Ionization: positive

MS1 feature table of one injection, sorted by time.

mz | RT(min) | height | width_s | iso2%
569.577 | 16.34 | 2.2e1 | 4 | -
928.240 | 16.34 | 1.5e1 | 5 | -
744.727 | 16.34 | 1.4e1 | 4 | -
505.453 | 16.34 | 1.1e1 | 4 | -
752.726 | 16.34 | 5.1e0 | 4 | -
609.610 | 16.35 | 3.2e1 | 12 | -
510.509 | 16.35 | 2.7e1 | 5 | -
670.618 | 16.35 | 2.0e1 | 4 | -
486.515 | 16.35 | 1.0e1 | 3 | -
100.013 | 16.35 | 1.0e1 | 6 | -
540.557 | 16.35 | 4.3e1 | 7 | -
143.965 | 16.35 | 2.3e1 | 6 | -
701.627 | 16.35 | 2.0e1 | 5 | -
494.473 | 16.35 | 2.0e1 | 9 | -
146.983 | 16.36 | 4.4e1 | 5 | -
572.526 | 16.36 | 2.1e1 | 8 | -
525.530 | 16.36 | 1.7e1 | 4 | -
667.579 | 16.36 | 1.2e1 | 4 | -
624.640 | 16.37 | 4.2e1 | 6 | -
605.575 | 16.37 | 3.0e1 | 5 | -
534.500 | 16.37 | 2.7e1 | 13 | -
492.461 | 16.37 | 1.9e1 | 5 | -
548.515 | 16.38 | 3.9e1 | 10 | -
554.568 | 16.38 | 3.6e1 | 3 | -
595.601 | 16.38 | 3.3e1 | 5 | -
633.595 | 16.38 | 3.1e1 | 4 | -
651.646 | 16.38 | 2.5e1 | 10 | -
616.573 | 16.39 | 4.2e1 | 8 | -
512.519 | 16.39 | 2.8e1 | 4 | -
184.986 | 16.39 | 2.6e1 | 5 | -
711.637 | 16.39 | 9.3e0 | 5 | -
607.589 | 16.40 | 3.7e1 | 4 | -
406.331 | 16.40 | 2.8e1 | 4 | -
539.524 | 16.40 | 2.6e1 | 3 | -
496.499 | 16.40 | 2.0e1 | 4 | -
611.636 | 16.40 | 2.0e1 | 4 | -
560.506 | 16.41 | 2.9e1 | 4 | -
702.676 | 16.41 | 2.8e1 | 5 | -
675.647 | 16.41 | 2.3e1 | 3 | -
589.551 | 16.41 | 2.2e1 | 5 | -
595.592 | 16.41 | 4.0e1 | 4 | -
666.684 | 16.41 | 3.3e1 | 3 | -
522.502 | 16.41 | 3.3e1 | 7 | -
553.542 | 16.41 | 2.5e1 | 8 | -
243.894 | 16.41 | 2.3e1 | 4 | -
737.696 | 16.41 | 1.4e1 | 5 | -
136.027 | 16.41 | 1.4e1 | 4 | -
505.440 | 16.41 | 1.0e1 | 5 | -
250.176 | 16.41 | 8.4e0 | 5 | -
637.268 | 16.41 | 7.1e0 | 4 | -
638.646 | 16.42 | 4.4e1 | 5 | -
596.602 | 16.42 | 4.3e1 | 7 | -
551.526 | 16.42 | 2.7e1 | 3 | -
631.592 | 16.42 | 2.6e1 | 3 | -
511.504 | 16.42 | 2.1e1 | 6 | -
629.552 | 16.42 | 2.0e1 | 6 | -
173.081 | 16.42 | 8.6e0 | 3 | -
758.258 | 16.42 | 7.1e0 | 5 | -
593.582 | 16.43 | 3.8e1 | 7 | -
624.195 | 16.43 | 1.6e1 | 5 | -
527.519 | 16.43 | 1.6e1 | 5 | -
630.605 | 16.44 | 3.7e1 | 7 | -
554.560 | 16.44 | 3.3e1 | 5 | -
749.734 | 16.44 | 1.0e1 | 5 | -
492.454 | 16.44 | 8.1e0 | 2 | -
577.548 | 16.45 | 2.7e1 | 5 | -
546.497 | 16.45 | 2.3e1 | 3 | -
677.659 | 16.45 | 2.2e1 | 8 | -
547.495 | 16.45 | 2.0e1 | 5 | -
927.258 | 16.45 | 1.2e1 | 4 | -
489.401 | 16.45 | 8.1e0 | 3 | -
607.584 | 16.46 | 3.9e1 | 5 | -
565.543 | 16.46 | 2.6e1 | 6 | -
603.559 | 16.46 | 2.4e1 | 6 | -
611.618 | 16.46 | 2.4e1 | 5 | -
102.093 | 16.46 | 1.8e1 | 4 | -
443.335 | 16.46 | 1.0e1 | 4 | -
531.374 | 16.46 | 9.1e0 | 3 | -
574.526 | 16.46 | 2.5e1 | 4 | -
284.912 | 16.46 | 9.1e0 | 3 | -
567.563 | 16.47 | 3.2e1 | 6 | -
589.558 | 16.47 | 2.5e1 | 5 | -
656.603 | 16.47 | 2.1e1 | 4 | -
628.578 | 16.47 | 2.0e1 | 5 | -
136.023 | 16.47 | 1.4e1 | 8 | -
468.433 | 16.47 | 1.4e1 | 4 | -
697.636 | 16.47 | 1.3e1 | 3 | -
526.535 | 16.48 | 2.6e1 | 8 | -
551.534 | 16.48 | 2.4e1 | 4 | -
560.522 | 16.48 | 2.1e1 | 4 | -
572.515 | 16.48 | 2.1e1 | 3 | -
684.632 | 16.48 | 1.9e1 | 3 | -
129.992 | 16.48 | 1.2e1 | 5 | -
142.101 | 16.48 | 1.0e1 | 6 | -
760.765 | 16.48 | 9.1e0 | 5 | -
662.645 | 16.49 | 4.2e1 | 5 | -
681.672 | 16.49 | 2.0e1 | 4 | -
715.180 | 16.49 | 1.1e1 | 7 | -
149.937 | 16.49 | 7.1e0 | 3 | -
602.563 | 16.50 | 3.6e1 | 8 | -
672.638 | 16.50 | 3.2e1 | 7 | -
512.519 | 16.50 | 2.8e1 | 7 | -
182.194 | 16.50 | 2.4e1 | 6 | -
704.708 | 16.50 | 1.9e1 | 6 | -
111.523 | 16.50 | 1.3e1 | 5 | -
581.577 | 16.51 | 4.2e1 | 6 | -
596.615 | 16.51 | 3.4e1 | 7 | -
609.601 | 16.51 | 3.0e1 | 8 | -
688.654 | 16.51 | 2.8e1 | 7 | -
539.536 | 16.51 | 2.1e1 | 8 | -
545.485 | 16.51 | 1.6e1 | 7 | -
124.088 | 16.51 | 9.1e0 | 5 | -
228.204 | 16.51 | 8.1e0 | 6 | -
638.647 | 16.52 | 3.8e1 | 7 | -
602.553 | 16.52 | 3.5e1 | 6 | -
660.629 | 16.52 | 2.6e1 | 3 | -
595.586 | 16.53 | 3.5e1 | 5 | -
537.524 | 16.53 | 2.9e1 | 5 | -
482.468 | 16.53 | 1.5e1 | 4 | -
632.611 | 16.54 | 4.3e1 | 11 | -
676.659 | 16.54 | 2.9e1 | 7 | -
519.461 | 16.54 | 2.0e1 | 5 | -
105.955 | 16.54 | 1.2e1 | 3 | -
331.218 | 16.54 | 9.1e0 | 6 | -
690.686 | 16.55 | 2.9e1 | 7 | -
597.612 | 16.55 | 2.1e1 | 4 | -
583.475 | 16.55 | 1.1e1 | 4 | -
454.455 | 16.55 | 1.0e1 | 3 | -
634.625 | 16.56 | 3.8e1 | 4 | -
548.517 | 16.56 | 3.5e1 | 6 | -
694.674 | 16.56 | 2.8e1 | 4 | -
670.644 | 16.56 | 2.3e1 | 4 | -
640.567 | 16.56 | 1.6e1 | 4 | -
678.665 | 16.57 | 2.9e1 | 6 | -
660.651 | 16.57 | 2.9e1 | 5 | -
631.595 | 16.57 | 2.4e1 | 6 | -
538.539 | 16.57 | 3.7e1 | 9 | -
647.610 | 16.57 | 3.1e1 | 7 | -
613.541 | 16.57 | 2.4e1 | 6 | -
523.498 | 16.57 | 1.6e1 | 4 | -
576.550 | 16.58 | 3.2e1 | 4 | -
627.556 | 16.58 | 1.9e1 | 3 | -
184.989 | 16.58 | 1.9e1 | 4 | -
506.473 | 16.58 | 1.9e1 | 4 | -
284.910 | 16.58 | 8.1e0 | 4 | -
633.596 | 16.59 | 2.8e1 | 3 | -
663.647 | 16.59 | 2.4e1 | 8 | -
518.477 | 16.59 | 1.3e1 | 6 | -
680.592 | 16.59 | 1.0e1 | 6 | -
610.619 | 16.60 | 4.0e1 | 5 | -
550.537 | 16.60 | 3.2e1 | 4 | -
624.637 | 16.60 | 2.7e1 | 5 | -
574.549 | 16.60 | 2.7e1 | 3 | -
656.601 | 16.60 | 1.9e1 | 4 | -
725.674 | 16.60 | 1.5e1 | 4 | -
569.474 | 16.60 | 1.2e1 | 5 | -
563.530 | 16.61 | 3.4e1 | 2 | -
548.524 | 16.61 | 2.9e1 | 4 | -
631.582 | 16.61 | 2.8e1 | 11 | -
629.583 | 16.61 | 2.4e1 | 10 | -
716.670 | 16.61 | 2.0e1 | 2 | -
561.501 | 16.61 | 1.8e1 | 4 | -
472.490 | 16.61 | 8.1e0 | 5 | -
688.665 | 16.62 | 3.6e1 | 8 | -
676.670 | 16.62 | 3.4e1 | 7 | -
273.171 | 16.62 | 3.2e1 | 9 | -
567.557 | 16.62 | 2.3e1 | 5 | -
498.510 | 16.62 | 2.2e1 | 7 | -
555.558 | 16.62 | 1.7e1 | 5 | -
143.959 | 16.62 | 1.6e1 | 4 | -
786.684 | 16.62 | 1.0e1 | 3 | -
611.173 | 16.62 | 8.2e0 | 5 | -
568.576 | 16.63 | 3.7e1 | 5 | -
686.655 | 16.63 | 1.8e1 | 5 | -
171.155 | 16.63 | 1.1e1 | 4 | -
142.096 | 16.63 | 1.1e1 | 3 | -
505.443 | 16.63 | 8.1e0 | 7 | -
582.596 | 16.63 | 3.7e1 | 7 | -
536.521 | 16.63 | 3.4e1 | 5 | -
645.611 | 16.63 | 2.6e1 | 5 | -
601.542 | 16.63 | 2.1e1 | 6 | -
468.451 | 16.63 | 9.1e0 | 4 | -
478.448 | 16.63 | 9.0e0 | 5 | -
632.622 | 16.64 | 3.6e1 | 4 | -
562.542 | 16.64 | 2.9e1 | 5 | -
585.500 | 16.64 | 1.2e1 | 3 | -
648.650 | 16.65 | 3.6e1 | 6 | -
339.346 | 16.65 | 1.2e1 | 5 | -
171.144 | 16.66 | 9.3e0 | 4 | -
590.558 | 16.67 | 4.4e1 | 8 | -
582.588 | 16.67 | 3.9e1 | 4 | -
595.595 | 16.67 | 3.4e1 | 5 | -
522.501 | 16.67 | 3.1e1 | 8 | -
665.667 | 16.67 | 2.6e1 | 4 | -
575.522 | 16.67 | 2.3e1 | 3 | -
570.592 | 16.67 | 2.3e1 | 2 | -
657.600 | 16.67 | 1.7e1 | 5 | -
486.516 | 16.67 | 6.1e0 | 4 | -
623.624 | 16.68 | 3.0e1 | 4 | -
668.628 | 16.68 | 2.6e1 | 5 | -
706.699 | 16.68 | 2.3e1 | 4 | -
561.513 | 16.68 | 2.3e1 | 4 | -
112.019 | 16.68 | 1.4e1 | 6 | -
540.552 | 16.68 | 3.0e1 | 8 | -
658.616 | 16.68 | 2.5e1 | 4 | -
628.601 | 16.68 | 1.6e1 | 4 | -
498.487 | 16.68 | 1.6e1 | 4 | -
523.515 | 16.68 | 1.5e1 | 3 | -
576.542 | 16.69 | 4.2e1 | 6 | -
609.618 | 16.69 | 2.9e1 | 5 | -
547.491 | 16.69 | 1.7e1 | 3 | -
589.548 | 16.70 | 3.1e1 | 5 | -
605.576 | 16.70 | 3.1e1 | 7 | -
732.730 | 16.70 | 1.5e1 | 3 | -
717.687 | 16.70 | 1.1e1 | 5 | -
452.423 | 16.70 | 5.4e0 | 4 | -
652.669 | 16.71 | 2.8e1 | 9 | -
548.509 | 16.71 | 2.8e1 | 4 | -
704.661 | 16.71 | 2.5e1 | 4 | -
182.194 | 16.71 | 2.1e1 | 3 | -
643.581 | 16.71 | 1.8e1 | 4 | -
624.618 | 16.72 | 3.6e1 | 4 | -
541.543 | 16.72 | 1.3e1 | 4 | -
139.991 | 16.72 | 1.3e1 | 4 | -
749.702 | 16.72 | 9.1e0 | 5 | -
511.507 | 16.72 | 9.1e0 | 3 | -
797.682 | 16.72 | 8.1e0 | 4 | -
607.598 | 16.73 | 4.4e1 | 8 | -
690.659 | 16.73 | 2.4e1 | 2 | -
671.615 | 16.73 | 2.3e1 | 9 | -
523.503 | 16.73 | 1.6e1 | 4 | -
591.549 | 16.74 | 3.3e1 | 7 | -
673.631 | 16.74 | 2.1e1 | 3 | -
339.353 | 16.74 | 1.6e1 | 3 | -
491.418 | 16.74 | 1.1e1 | 5 | -
939.605 | 16.74 | 9.1e0 | 2 | -
603.556 | 16.74 | 2.3e1 | 3 | -
532.492 | 16.74 | 1.6e1 | 4 | -
498.506 | 16.74 | 1.5e1 | 6 | -
184.995 | 16.74 | 1.1e1 | 4 | -
517.293 | 16.74 | 7.9e0 | 5 | -
617.571 | 16.75 | 2.4e1 | 5 | -
693.669 | 16.75 | 2.2e1 | 4 | -
716.694 | 16.75 | 1.9e1 | 3 | -
927.247 | 16.75 | 1.2e1 | 3 | -
124.089 | 16.75 | 1.2e1 | 12 | -
556.471 | 16.75 | 9.1e0 | 4 | -
481.447 | 16.75 | 9.1e0 | 5 | -
610.610 | 16.76 | 3.8e1 | 7 | -
512.517 | 16.76 | 2.9e1 | 11 | -
692.693 | 16.76 | 2.6e1 | 8 | -
564.542 | 16.77 | 4.4e1 | 4 | -
577.546 | 16.77 | 3.3e1 | 8 | -
554.558 | 16.78 | 4.1e1 | 8 | -
593.570 | 16.78 | 3.0e1 | 5 | -
597.606 | 16.78 | 2.7e1 | 5 | -
649.647 | 16.78 | 2.0e1 | 3 | -
535.496 | 16.78 | 2.0e1 | 8 | -
696.652 | 16.78 | 1.7e1 | 4 | -
634.629 | 16.79 | 4.3e1 | 8 | -
393.302 | 16.79 | 4.1e1 | 7 | -
644.601 | 16.79 | 3.5e1 | 6 | -
538.168 | 16.79 | 3.5e1 | 5 | -
615.553 | 16.79 | 3.1e1 | 4 | -
718.712 | 16.79 | 2.6e1 | 4 | -
563.534 | 16.79 | 2.6e1 | 7 | -
642.588 | 16.79 | 2.2e1 | 7 | -
555.575 | 16.79 | 1.3e1 | 4 | -
582.585 | 16.79 | 3.9e1 | 6 | -
567.565 | 16.79 | 2.6e1 | 5 | -
436.367 | 16.79 | 2.2e1 | 7 | -
525.517 | 16.79 | 1.9e1 | 8 | -
170.099 | 16.79 | 1.5e1 | 9 | -
528.566 | 16.79 | 1.2e1 | 5 | -
507.452 | 16.79 | 1.1e1 | 5 | -
583.486 | 16.79 | 1.0e1 | 4 | -
664.663 | 16.80 | 3.6e1 | 9 | -
656.594 | 16.80 | 2.1e1 | 4 | -
721.720 | 16.80 | 1.3e1 | 6 | -
550.192 | 16.80 | 1.2e1 | 2 | -
570.471 | 16.81 | 2.2e1 | 4 | -
586.534 | 16.81 | 1.8e1 | 5 | -
487.369 | 16.81 | 1.8e1 | 7 | -
719.723 | 16.81 | 1.8e1 | 5 | -
399.318 | 16.81 | 1.4e1 | 3 | -
529.456 | 16.81 | 1.3e1 | 4 | -
157.089 | 16.81 | 1.2e1 | 8 | -
764.710 | 16.81 | 8.1e0 | 3 | -
566.570 | 16.82 | 4.1e1 | 3 | -
524.519 | 16.82 | 3.2e1 | 14 | -
674.638 | 16.82 | 3.0e1 | 5 | -
217.110 | 16.82 | 2.2e1 | 3 | -
142.107 | 16.82 | 6.1e0 | 4 | -
628.567 | 16.83 | 2.8e1 | 4 | -
672.633 | 16.83 | 2.6e1 | 11 | -
548.520 | 16.83 | 2.4e1 | 3 | -
551.534 | 16.83 | 2.2e1 | 9 | -
746.694 | 16.83 | 1.6e1 | 4 | -
542.570 | 16.83 | 8.5e0 | 4 | -
624.623 | 16.84 | 3.2e1 | 4 | -
574.532 | 16.84 | 2.6e1 | 5 | -
686.662 | 16.84 | 2.2e1 | 5 | -
443.340 | 16.84 | 2.0e1 | 10 | -
684.620 | 16.84 | 1.7e1 | 5 | -
545.472 | 16.84 | 1.5e1 | 5 | -
695.641 | 16.84 | 1.4e1 | 3 | -
745.709 | 16.84 | 1.2e1 | 6 | -
112.114 | 16.84 | 8.1e0 | 6 | -
634.618 | 16.85 | 4.2e1 | 5 | -
662.655 | 16.85 | 3.7e1 | 5 | -
632.619 | 16.85 | 3.5e1 | 3 | -
619.588 | 16.85 | 3.0e1 | 7 | -
637.646 | 16.85 | 2.6e1 | 6 | -
601.542 | 16.85 | 2.3e1 | 5 | -
522.501 | 16.85 | 2.2e1 | 6 | -
573.524 | 16.85 | 2.0e1 | 4 | -
716.680 | 16.85 | 2.0e1 | 5 | -
603.564 | 16.85 | 3.1e1 | 6 | -
644.617 | 16.85 | 2.8e1 | 3 | -
645.601 | 16.85 | 2.3e1 | 5 | -
540.547 | 16.86 | 3.3e1 | 11 | -
215.133 | 16.86 | 2.3e1 | 14 | -
507.472 | 16.86 | 1.6e1 | 3 | -
661.631 | 16.87 | 3.5e1 | 4 | -
630.591 | 16.87 | 3.5e1 | 18 | -
595.591 | 16.87 | 3.4e1 | 7 | -
524.506 | 16.87 | 3.0e1 | 3 | -
663.663 | 16.87 | 2.6e1 | 5 | -
575.528 | 16.87 | 2.3e1 | 4 | -
534.498 | 16.87 | 2.3e1 | 4 | -
496.486 | 16.87 | 1.9e1 | 6 | -
638.655 | 16.88 | 3.7e1 | 4 | -
694.683 | 16.88 | 3.3e1 | 5 | -
637.650 | 16.88 | 2.6e1 | 4 | -
477.423 | 16.88 | 6.1e0 | 5 | -
508.490 | 16.89 | 2.3e1 | 7 | -
494.460 | 16.89 | 1.6e1 | 7 | -
729.717 | 16.89 | 8.1e0 | 4 | -
463.403 | 16.89 | 7.1e0 | 3 | -
552.543 | 16.90 | 4.3e1 | 7 | -
576.554 | 16.90 | 3.9e1 | 7 | -
649.637 | 16.90 | 2.8e1 | 9 | -
560.517 | 16.90 | 2.6e1 | 6 | -
569.568 | 16.90 | 2.2e1 | 7 | -
520.494 | 16.90 | 2.1e1 | 3 | -
724.664 | 16.90 | 2.1e1 | 5 | -
279.159 | 16.90 | 1.2e1 | 4 | -
548.519 | 16.90 | 3.3e1 | 6 | -
605.576 | 16.90 | 3.3e1 | 6 | -
537.511 | 16.90 | 2.7e1 | 6 | -
710.658 | 16.90 | 2.4e1 | 7 | -
539.539 | 16.90 | 2.1e1 | 5 | -
573.499 | 16.90 | 1.6e1 | 6 | -
493.469 | 16.90 | 1.3e1 | 4 | -
549.513 | 16.91 | 2.1e1 | 3 | -
643.603 | 16.91 | 2.1e1 | 10 | -
700.662 | 16.91 | 2.1e1 | 6 | -
655.565 | 16.91 | 1.6e1 | 3 | -
105.959 | 16.91 | 9.1e0 | 8 | -
185.124 | 16.91 | 8.1e0 | 7 | -
596.613 | 16.92 | 4.1e1 | 7 | -
536.523 | 16.92 | 3.2e1 | 8 | -
393.308 | 16.92 | 2.9e1 | 5 | -
628.575 | 16.92 | 2.6e1 | 5 | -
631.588 | 16.92 | 2.5e1 | 4 | -
673.624 | 16.92 | 2.3e1 | 4 | -
519.470 | 16.92 | 1.9e1 | 8 | -
541.551 | 16.92 | 1.5e1 | 6 | -
665.666 | 16.93 | 3.4e1 | 8 | -
182.193 | 16.93 | 2.9e1 | 6 | -
574.542 | 16.93 | 2.8e1 | 6 | -
589.545 | 16.93 | 2.7e1 | 7 | -
770.729 | 16.93 | 1.5e1 | 5 | -
482.485 | 16.93 | 9.2e0 | 4 | -
578.569 | 16.94 | 4.1e1 | 2 | -
617.585 | 16.94 | 2.6e1 | 7 | -
226.958 | 16.94 | 1.1e1 | 4 | -
419.322 | 16.94 | 1.0e1 | 3 | -
644.601 | 16.95 | 3.4e1 | 3 | -
613.558 | 16.95 | 2.0e1 | 6 | -
217.107 | 16.96 | 2.3e1 | 9 | -
583.601 | 16.96 | 2.2e1 | 8 | -
615.564 | 16.96 | 2.1e1 | 7 | -
129.995 | 16.96 | 1.6e1 | 5 | -
597.522 | 16.96 | 1.3e1 | 5 | -
624.644 | 16.96 | 3.1e1 | 4 | -
612.634 | 16.96 | 2.4e1 | 4 | -
561.519 | 16.96 | 2.3e1 | 3 | -
547.503 | 16.96 | 2.3e1 | 5 | -
544.476 | 16.96 | 1.4e1 | 8 | -
554.559 | 16.97 | 3.7e1 | 8 | -
635.636 | 16.97 | 2.9e1 | 4 | -
495.457 | 16.97 | 1.2e1 | 4 | -
590.556 | 16.98 | 3.9e1 | 5 | -
669.603 | 16.98 | 1.8e1 | 7 | -
639.639 | 16.98 | 1.8e1 | 3 | -
136.029 | 16.98 | 1.1e1 | 5 | -
226.188 | 16.99 | 3.7e1 | 4 | -
193.164 | 16.99 | 2.6e1 | 4 | -
714.680 | 16.99 | 1.6e1 | 5 | -
